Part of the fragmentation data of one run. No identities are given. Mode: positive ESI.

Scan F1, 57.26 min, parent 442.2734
strong (>30%): 177.066 219.076 318.206 424.260 442.271
medium (5-30%): 175.087 187.050 201.066 407.235 410.244

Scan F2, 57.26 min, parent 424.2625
strong (>30%): 424.268
medium (5-30%): 177.066 379.239 392.232 406.249
weak (<5%): 189.066 191.082 284.831 374.223 407.237

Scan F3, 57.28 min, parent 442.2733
strong (>30%): 177.066 219.076 318.206 442.271
medium (5-30%): 175.087 201.066 224.202 407.233 410.245 424.260

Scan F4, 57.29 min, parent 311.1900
strong (>30%): 209.117 237.112
medium (5-30%): 57.071 185.098 255.123
weak (<5%): 153.055 181.050 288.682 289.187 293.175

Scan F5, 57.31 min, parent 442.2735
strong (>30%): 177.066 219.076 318.206 442.271
medium (5-30%): 175.087 187.051 201.066 392.232 410.244 424.261

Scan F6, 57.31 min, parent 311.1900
strong (>30%): 209.117 237.112
medium (5-30%): 57.071 185.098 255.123 289.189
weak (<5%): 60.082 153.055 181.050 293.175

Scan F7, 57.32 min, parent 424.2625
strong (>30%): 424.265
medium (5-30%): 177.066 392.233 406.250
weak (<5%): 63.019 97.853 189.066 191.082 364.238 379.236

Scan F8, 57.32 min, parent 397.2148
strong (>30%): 94.029 304.191
medium (5-30%): 258.186 260.202 286.179
weak (<5%): 99.138

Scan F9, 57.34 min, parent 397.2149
strong (>30%): 94.029 260.201 304.190
medium (5-30%): 233.191 258.186 286.180 330.175
weak (<5%): 275.121 353.218 390.003

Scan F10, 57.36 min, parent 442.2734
strong (>30%): 318.206 442.271
medium (5-30%): 175.087 177.066 219.077 410.244 424.261
weak (<5%): 300.196 393.220 407.232

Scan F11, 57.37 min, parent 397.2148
strong (>30%): 94.029 304.191
medium (5-30%): 163.112 248.129 258.185 260.201 286.181 353.221
weak (<5%): 102.030 178.016

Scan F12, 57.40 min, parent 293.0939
strong (>30%): 251.082 279.076
medium (5-30%): 57.071 84.082 233.071 293.093
weak (<5%): 96.080 205.077 228.923 241.181

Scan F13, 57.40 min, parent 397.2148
strong (>30%): 94.029 260.201 304.190
medium (5-30%): 69.089 159.874 208.094 219.113 258.186 286.182

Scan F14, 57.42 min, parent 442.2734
strong (>30%): 318.206 442.271
medium (5-30%): 175.087 177.066 219.077 300.196 410.245 424.261
weak (<5%): 365.222

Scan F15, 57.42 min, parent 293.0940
strong (>30%): 251.082 279.077
medium (5-30%): 84.082 205.077 233.071 241.181 293.092
weak (<5%): 57.071 146.076 249.178

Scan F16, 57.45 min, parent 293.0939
strong (>30%): 251.082 279.077
medium (5-30%): 84.082 205.077 233.071 293.092
weak (<5%): 57.071 241.181

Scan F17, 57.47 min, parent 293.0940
strong (>30%): 251.082 279.077
medium (5-30%): 205.077 233.071 293.092
weak (<5%): 57.071 71.086 84.082 272.179

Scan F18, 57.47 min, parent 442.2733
strong (>30%): 318.206 442.272
medium (5-30%): 177.067 219.076 264.718 278.074 410.246 424.256
weak (<5%): 97.863

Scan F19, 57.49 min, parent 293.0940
strong (>30%): 251.082 279.077
medium (5-30%): 205.076 233.071 293.092
weak (<5%): 84.082

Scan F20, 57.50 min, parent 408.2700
strong (>30%): 408.266
medium (5-30%): 376.239 390.255
weak (<5%): 80.883 147.958 161.071 240.114 250.129 308.176 310.914

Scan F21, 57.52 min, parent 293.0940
strong (>30%): 251.082 279.077
medium (5-30%): 205.076 233.071 293.092
weak (<5%): 84.082

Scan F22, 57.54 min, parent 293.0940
strong (>30%): 251.082 279.076
medium (5-30%): 205.076 233.071 293.092
weak (<5%): 57.071 84.082

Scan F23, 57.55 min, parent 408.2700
strong (>30%): 408.265
medium (5-30%): 376.239 390.254
weak (<5%): 63.033 154.010 209.974 361.694 364.231

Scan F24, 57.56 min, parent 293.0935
strong (>30%): 251.081 279.076
medium (5-30%): 205.076 233.071 293.092
weak (<5%): 84.081

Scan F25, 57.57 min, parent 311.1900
strong (>30%): 185.098 209.117 237.112 289.188
medium (5-30%): 57.071 252.114 255.123
weak (<5%): 60.082 127.033 253.119

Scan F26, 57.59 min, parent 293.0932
strong (>30%): 251.082 279.076
medium (5-30%): 205.076 233.071 293.092
weak (<5%): 84.081 241.181

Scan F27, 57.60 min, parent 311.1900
strong (>30%): 185.098 209.117 237.112 289.186
medium (5-30%): 57.071 127.033 237.090 252.114 253.121 255.123

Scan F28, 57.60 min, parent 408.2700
strong (>30%): 408.266
medium (5-30%): 376.239 390.255
weak (<5%): 84.979 134.970 144.846 192.010 226.286

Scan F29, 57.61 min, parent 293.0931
strong (>30%): 251.082 279.077
medium (5-30%): 205.076 233.071 293.092
weak (<5%): 84.081

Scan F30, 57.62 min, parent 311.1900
strong (>30%): 185.098 209.117 237.112 289.188
medium (5-30%): 60.082 127.033 252.113 253.122 255.123
weak (<5%): 126.025

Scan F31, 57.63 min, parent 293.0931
strong (>30%): 251.081 279.076
medium (5-30%): 205.076 233.071 293.092
weak (<5%): 84.081 241.180

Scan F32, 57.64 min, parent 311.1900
strong (>30%): 185.098 209.117 237.112 289.188
medium (5-30%): 57.071 60.082 126.026 127.033 252.114 275.201

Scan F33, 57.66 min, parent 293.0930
strong (>30%): 251.081 279.076
medium (5-30%): 205.076 233.071 293.092
weak (<5%): 84.081

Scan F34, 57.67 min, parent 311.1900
strong (>30%): 185.098 209.117 237.113 289.188
medium (5-30%): 57.071 60.082 161.822 252.114 255.123

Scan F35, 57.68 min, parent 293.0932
strong (>30%): 251.082 279.076
medium (5-30%): 205.076 233.071 293.092
weak (<5%): 57.071 84.082

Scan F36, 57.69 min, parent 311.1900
strong (>30%): 185.098 209.117 237.112 289.188
medium (5-30%): 60.082 127.033 255.122
weak (<5%): 122.855 181.798 214.209

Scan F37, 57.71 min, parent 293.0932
strong (>30%): 251.081 279.076
medium (5-30%): 205.076 233.071 293.092
weak (<5%): 57.071 84.082

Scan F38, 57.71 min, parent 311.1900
strong (>30%): 185.098 209.117 237.112 289.187
medium (5-30%): 57.071 209.958 252.113 253.122 255.123 261.222

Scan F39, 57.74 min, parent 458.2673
strong (>30%): 175.087
medium (5-30%): 84.041 127.826 129.854 177.066 204.078 219.078 270.041 408.226 458.263

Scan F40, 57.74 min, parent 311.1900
strong (>30%): 185.098 209.117 237.112 289.189
medium (5-30%): 126.025 127.033 252.113 253.121 255.122 300.230

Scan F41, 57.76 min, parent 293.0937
strong (>30%): 251.082 279.076
medium (5-30%): 84.082 205.077 233.071 293.092
weak (<5%): 57.071 95.086 241.182

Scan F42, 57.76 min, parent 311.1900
strong (>30%): 185.098 209.117 237.112 289.187
medium (5-30%): 57.071 60.082 127.033 252.114 253.121 255.124

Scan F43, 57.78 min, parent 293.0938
strong (>30%): 251.082 279.077
medium (5-30%): 84.081 205.076 233.071 293.092
weak (<5%): 57.071 83.930 85.102 247.169

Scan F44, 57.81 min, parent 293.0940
strong (>30%): 251.082 279.076
medium (5-30%): 84.082 233.071 293.092
weak (<5%): 95.086 117.980 205.076 241.181 249.178

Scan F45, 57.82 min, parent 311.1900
strong (>30%): 185.098 209.117 237.112 289.187
medium (5-30%): 57.071 161.069 163.962 252.115 255.122 270.846

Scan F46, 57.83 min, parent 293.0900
strong (>30%): 251.081 279.076
medium (5-30%): 84.082 233.071 293.091
weak (<5%): 114.023 116.095 129.902 241.181

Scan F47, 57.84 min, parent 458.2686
strong (>30%): 175.087
medium (5-30%): 177.067 201.067 204.077 340.350 344.176 458.267

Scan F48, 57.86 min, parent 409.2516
strong (>30%): 409.249
medium (5-30%): 377.224 381.254 391.240
weak (<5%): 170.045 206.191 315.800 335.175 359.212 364.227

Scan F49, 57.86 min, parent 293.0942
strong (>30%): 251.082 279.077 293.093
medium (5-30%): 57.071 71.087 84.082 205.076 216.112 233.071 241.181

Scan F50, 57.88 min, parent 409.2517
strong (>30%): 409.248
medium (5-30%): 377.224 381.252 391.238
weak (<5%): 206.190 234.185 335.175 349.227 359.212 363.244

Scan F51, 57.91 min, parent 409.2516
strong (>30%): 409.249
medium (5-30%): 206.190 377.222 381.253 391.238
weak (<5%): 147.056 234.186 335.175 349.223 359.210

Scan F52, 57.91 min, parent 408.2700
strong (>30%): 408.265
medium (5-30%): 186.021 376.238 390.257
weak (<5%): 69.032 108.042 143.154 161.072 203.933

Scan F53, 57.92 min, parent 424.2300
strong (>30%): 392.234 406.250
medium (5-30%): 177.066 189.066 191.082 364.238 379.240 380.282 407.235 412.958

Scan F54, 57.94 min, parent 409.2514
strong (>30%): 409.248
medium (5-30%): 206.190 377.222 381.252 391.237
weak (<5%): 234.185 284.200 335.175 359.211 363.242

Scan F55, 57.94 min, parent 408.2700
strong (>30%): 408.265
medium (5-30%): 161.071 186.020 376.238 390.254
weak (<5%): 76.923 103.872 116.099 240.114 348.792

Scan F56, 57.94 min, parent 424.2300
strong (>30%): 191.082 392.233 406.251
medium (5-30%): 177.067 189.067 364.239 374.220 380.277 404.055 407.232

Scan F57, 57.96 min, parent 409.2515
strong (>30%): 409.249
medium (5-30%): 377.219 381.253 391.237 392.222
weak (<5%): 147.055 206.190 234.186 335.174 359.211

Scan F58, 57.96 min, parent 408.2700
strong (>30%): 408.265
medium (5-30%): 161.072 186.020 376.239 393.240
weak (<5%): 53.071 172.917 178.133 240.112 390.248

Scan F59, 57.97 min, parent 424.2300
strong (>30%): 364.240 392.234 406.250
medium (5-30%): 177.066 191.082 206.192 357.123 379.238 380.279 395.662

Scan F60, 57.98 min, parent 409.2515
strong (>30%): 409.248
medium (5-30%): 377.221 381.251 391.238
weak (<5%): 206.190 234.186 284.200 335.174 349.227 359.209

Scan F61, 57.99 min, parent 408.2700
strong (>30%): 408.266
medium (5-30%): 161.071 186.020 376.239 390.253
weak (<5%): 188.149 240.112 393.245 393.660

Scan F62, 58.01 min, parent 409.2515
strong (>30%): 409.248
medium (5-30%): 206.190 359.211 377.221 381.253 391.238
weak (<5%): 234.185 284.200 335.174 349.226

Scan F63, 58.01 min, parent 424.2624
strong (>30%): 424.265
medium (5-30%): 364.239 380.278 392.234 406.250
weak (<5%): 177.066 189.066 191.081 374.224 379.240

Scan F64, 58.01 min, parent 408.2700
strong (>30%): 408.265
medium (5-30%): 161.071 186.020 376.238 390.255
weak (<5%): 243.911 393.242

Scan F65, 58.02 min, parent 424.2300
strong (>30%): 177.067 364.239 392.236 406.253
medium (5-30%): 191.082 364.197 374.222 379.238 380.277 407.237

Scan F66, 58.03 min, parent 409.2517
strong (>30%): 409.248
medium (5-30%): 377.220 381.253 391.237
weak (<5%): 161.070 206.190 335.175 349.227 359.211 392.223

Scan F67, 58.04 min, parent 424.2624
strong (>30%): 424.265
medium (5-30%): 380.277 392.235 406.250
weak (<5%): 177.067 189.067 191.082 218.152 364.239 379.237

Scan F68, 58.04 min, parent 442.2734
strong (>30%): 318.206 442.271
medium (5-30%): 304.227 410.242 424.260
weak (<5%): 149.112 392.233

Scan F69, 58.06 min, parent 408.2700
strong (>30%): 161.071 376.238 408.265
medium (5-30%): 186.020
weak (<5%): 175.086 240.113 282.126 390.252 391.239 393.241

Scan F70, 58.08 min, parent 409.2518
strong (>30%): 409.248
medium (5-30%): 206.191 377.218 381.253 391.238
weak (<5%): 161.071 335.173 349.228 359.211 392.220

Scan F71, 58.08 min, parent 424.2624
strong (>30%): 424.266
medium (5-30%): 177.066 191.082 392.233 406.248
weak (<5%): 189.066 206.191 364.237 379.236 407.237

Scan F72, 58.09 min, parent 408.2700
strong (>30%): 408.265
medium (5-30%): 161.071 186.021 376.239
weak (<5%): 268.107 360.725 380.194 390.252 391.242 393.241

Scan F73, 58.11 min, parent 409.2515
strong (>30%): 409.248
medium (5-30%): 206.191 377.221 381.253 391.238
weak (<5%): 161.071 234.185 335.173 349.225 359.210

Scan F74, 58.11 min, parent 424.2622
strong (>30%): 424.260
medium (5-30%): 177.066 191.082 392.234 406.250
weak (<5%): 189.066 364.239 378.254 379.240 380.276

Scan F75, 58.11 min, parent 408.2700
strong (>30%): 408.265
medium (5-30%): 161.071 186.020 376.238 393.242
weak (<5%): 108.043 175.087 215.758 390.254 391.239

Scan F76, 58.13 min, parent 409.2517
strong (>30%): 409.248
medium (5-30%): 206.191 377.220 381.255 391.237
weak (<5%): 161.071 335.174 349.227 359.211 363.242

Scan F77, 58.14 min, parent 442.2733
strong (>30%): 318.206 442.271
medium (5-30%): 300.197 320.223 410.245
weak (<5%): 259.169 288.196 304.228 365.223 424.263

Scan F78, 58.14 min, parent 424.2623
strong (>30%): 424.261
medium (5-30%): 191.082 380.279 392.234 406.251
weak (<5%): 177.066 189.066 268.108 379.239 407.235

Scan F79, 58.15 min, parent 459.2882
strong (>30%): 163.050 233.190 264.196 409.209
medium (5-30%): 84.082 177.067 265.218 313.272
weak (<5%): 201.066 427.261

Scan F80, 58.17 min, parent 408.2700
strong (>30%): 408.265
medium (5-30%): 161.071 186.020 376.238 393.241
weak (<5%): 175.087 240.114 274.289 300.334 390.254

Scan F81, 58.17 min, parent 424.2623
strong (>30%): 392.234 406.250
medium (5-30%): 112.007 177.066 189.066 191.082 353.223 364.239 379.236 380.276

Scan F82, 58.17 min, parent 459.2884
strong (>30%): 163.050 233.190 264.196 409.210
medium (5-30%): 177.066 265.217 313.274
weak (<5%): 238.180 395.232 427.262

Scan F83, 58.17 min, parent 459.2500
strong (>30%): 163.050 233.190 264.196 409.210
medium (5-30%): 177.066 265.216 313.272
weak (<5%): 238.181 264.224 427.260

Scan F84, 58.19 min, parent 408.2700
strong (>30%): 161.071 376.238 408.265
medium (5-30%): 186.020 393.241
weak (<5%): 175.087 240.113 268.108 390.251 391.239

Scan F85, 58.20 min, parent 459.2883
strong (>30%): 163.050 233.190 264.196 409.211
medium (5-30%): 175.087 177.066 265.216 313.274 427.260
weak (<5%): 315.206

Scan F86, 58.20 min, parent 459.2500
strong (>30%): 163.050 233.190 264.196 409.210
medium (5-30%): 177.066 238.181 265.217 313.271 427.262
weak (<5%): 175.087

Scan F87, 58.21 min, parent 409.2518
strong (>30%): 409.248
medium (5-30%): 161.071 206.191 377.221 381.254 391.237
weak (<5%): 284.199 335.174 349.226 359.210

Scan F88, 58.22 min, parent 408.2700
strong (>30%): 161.071 376.238 408.265
medium (5-30%): 186.020 393.242
weak (<5%): 76.067 175.087 240.115 390.255 391.237

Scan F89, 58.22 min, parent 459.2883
strong (>30%): 163.050 233.190 264.196 409.210
medium (5-30%): 177.066 265.216 313.274 427.260
weak (<5%): 175.086 315.206

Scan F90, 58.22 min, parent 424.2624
strong (>30%): 406.249 424.262
medium (5-30%): 177.066 189.067 191.081 379.236 380.278 392.233
weak (<5%): 162.079 337.227

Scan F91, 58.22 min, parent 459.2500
strong (>30%): 163.050 233.190 264.196 409.211
medium (5-30%): 177.066 265.216 313.273 427.259
weak (<5%): 175.087 264.225

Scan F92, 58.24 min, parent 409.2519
strong (>30%): 409.248
medium (5-30%): 161.071 206.190 377.220 381.254 391.237
weak (<5%): 162.074 335.174 349.226 359.211

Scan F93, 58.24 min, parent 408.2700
strong (>30%): 161.071 376.238 408.265
medium (5-30%): 186.019 390.256 393.241
weak (<5%): 175.087 240.114 268.108 391.238

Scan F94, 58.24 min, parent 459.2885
strong (>30%): 163.050 233.190 264.196
medium (5-30%): 177.066 265.216 313.274 409.209 427.259
weak (<5%): 84.081 175.087

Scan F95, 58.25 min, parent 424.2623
strong (>30%): 406.250 424.262
medium (5-30%): 177.066 189.066 191.082 379.239 380.277 392.234 407.236
weak (<5%): 353.225

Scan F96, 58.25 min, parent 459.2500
strong (>30%): 163.050 233.190 264.196 409.209
medium (5-30%): 177.066 265.217 313.274 427.259
weak (<5%): 84.082 238.182

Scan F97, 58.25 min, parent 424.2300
strong (>30%): 177.066 392.231 406.251
medium (5-30%): 189.066 191.082 353.221 354.944 379.242 380.278 407.238

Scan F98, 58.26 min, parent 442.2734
strong (>30%): 318.206 442.271
medium (5-30%): 300.195 320.222 410.244
weak (<5%): 93.045 288.196 365.221 392.232 424.258

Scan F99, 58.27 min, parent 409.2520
strong (>30%): 409.248
medium (5-30%): 161.071 206.191 377.220 381.253 391.238
weak (<5%): 234.185 335.174 349.226 392.221

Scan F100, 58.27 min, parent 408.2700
strong (>30%): 161.071 376.239 408.265
medium (5-30%): 186.019 393.242
weak (<5%): 175.087 268.109 380.269 390.254 391.238

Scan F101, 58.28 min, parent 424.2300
strong (>30%): 177.067 191.082 392.234 406.251
medium (5-30%): 189.066 323.322 379.240 380.282 400.894 407.233

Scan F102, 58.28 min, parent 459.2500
strong (>30%): 163.050 233.190 264.196
medium (5-30%): 177.066 265.216 313.272 409.211 427.259
weak (<5%): 84.081 175.086

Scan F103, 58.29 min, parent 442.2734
strong (>30%): 318.206 442.271
medium (5-30%): 300.195 320.222 410.245
weak (<5%): 93.045 365.224 392.233 424.258 425.245

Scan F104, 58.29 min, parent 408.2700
strong (>30%): 161.071 376.238 408.265
medium (5-30%): 393.240
weak (<5%): 175.087 186.020 240.113 268.107 390.255 391.239

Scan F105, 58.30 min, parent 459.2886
strong (>30%): 163.050 233.190 264.196
medium (5-30%): 84.082 177.066 265.217 313.275 409.209 427.259
weak (<5%): 175.087

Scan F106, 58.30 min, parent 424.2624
strong (>30%): 406.251 424.263
medium (5-30%): 177.066 189.067 191.082 379.236 380.278 392.233 407.229
weak (<5%): 350.184

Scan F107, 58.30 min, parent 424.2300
strong (>30%): 177.067 379.238 392.233 406.250
medium (5-30%): 189.067 191.082 323.256 337.228 353.222 380.274

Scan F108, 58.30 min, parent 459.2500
strong (>30%): 163.050 233.190 264.196
medium (5-30%): 177.066 265.216 313.275 409.206 427.261
weak (<5%): 84.081 175.087

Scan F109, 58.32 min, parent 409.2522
strong (>30%): 409.248
medium (5-30%): 161.071 206.191 377.225 381.253 391.238
weak (<5%): 234.185 266.128 359.211 363.241

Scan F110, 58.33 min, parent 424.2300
strong (>30%): 177.066 392.234 406.251
medium (5-30%): 151.843 169.058 183.115 189.066 191.081 379.238 380.278

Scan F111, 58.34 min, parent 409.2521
strong (>30%): 409.249
medium (5-30%): 161.071 206.190 266.128 359.210 377.223 381.253 391.238
weak (<5%): 335.174 392.223

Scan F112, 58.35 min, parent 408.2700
strong (>30%): 161.071 376.238 408.265
medium (5-30%): 393.242
weak (<5%): 175.087 186.020 240.113 268.108 390.254 391.239

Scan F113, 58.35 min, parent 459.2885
strong (>30%): 163.050 233.190
medium (5-30%): 84.082 177.066 264.195 265.216 313.274 409.203 409.254 427.260

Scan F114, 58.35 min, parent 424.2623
strong (>30%): 392.232 406.249 424.265
medium (5-30%): 177.066 189.065 191.082 337.227 379.239 380.277 403.332

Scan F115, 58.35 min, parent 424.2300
strong (>30%): 191.082 392.234 406.249
medium (5-30%): 137.969 177.066 189.066 209.943 379.237 380.277

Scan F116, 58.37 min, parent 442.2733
strong (>30%): 318.206 442.270
medium (5-30%): 300.197 320.222 410.244
weak (<5%): 93.045 334.202 392.234 393.218 424.258

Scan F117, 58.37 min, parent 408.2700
strong (>30%): 161.071 376.238 408.265
medium (5-30%): 393.242
weak (<5%): 175.087 186.020 240.113 268.107 390.251 391.238

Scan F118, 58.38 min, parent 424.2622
strong (>30%): 406.250 424.265
medium (5-30%): 177.066 189.066 191.082 257.093 379.237 380.278 392.234 407.231

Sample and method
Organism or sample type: Streptomyces coelicolor
MS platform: Diones UltiMate 3000
Preparation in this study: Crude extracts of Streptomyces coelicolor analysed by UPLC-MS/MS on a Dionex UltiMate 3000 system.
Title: Streptomyces data August 2019
Repository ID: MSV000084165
